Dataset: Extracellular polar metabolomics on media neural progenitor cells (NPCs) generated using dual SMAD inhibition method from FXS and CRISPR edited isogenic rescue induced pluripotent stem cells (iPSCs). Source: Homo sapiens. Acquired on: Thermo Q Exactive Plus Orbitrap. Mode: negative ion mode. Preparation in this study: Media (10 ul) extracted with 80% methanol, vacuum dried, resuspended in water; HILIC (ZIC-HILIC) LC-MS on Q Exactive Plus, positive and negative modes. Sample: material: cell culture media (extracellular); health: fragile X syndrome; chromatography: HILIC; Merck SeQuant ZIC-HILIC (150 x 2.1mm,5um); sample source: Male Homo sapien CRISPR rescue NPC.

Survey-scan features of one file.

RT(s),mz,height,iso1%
161,172.957,4.9e6,-
161,75.007,1.1e6,-
162,140.950,9.4e5,-
163,94.979,7.5e6,-
165,371.060,9.0e5,22
166,161.045,3.6e6,-
166,132.056,3.0e6,-
166,133.051,9.1e5,-
166,82.028,8.1e5,-
171,115.039,1.4e6,6
172,94.979,8.2e6,-
172,116.927,8.7e5,-
172,194.905,8.1e5,-
179,76.969,2.5e6,-
182,107.035,8.1e6,-
182,132.056,3.0e6,-
182,118.040,1.1e6,6
184,94.979,7.9e6,-
184,82.945,5.6e6,-
184,84.942,3.9e6,-
184,91.029,1.5e6,6
184,131.035,1.1e6,-
184,92.024,1.0e6,-
185,130.929,3.4e6,-
186,129.935,9.4e5,-
186,325.185,8.5e5,-
188,106.040,1.6e7,-
188,83.024,4.7e6,-
188,109.039,3.7e6,-
188,145.051,3.3e6,-
188,82.029,1.9e6,-
188,131.034,1.5e6,-
188,136.051,1.2e6,-
188,108.019,1.0e6,-
188,99.019,9.8e5,-
191,353.049,1.8e7,21
191,135.011,1.2e6,-
191,84.943,1.1e6,-
192,126.930,2.7e6,-
192,128.926,1.7e6,-
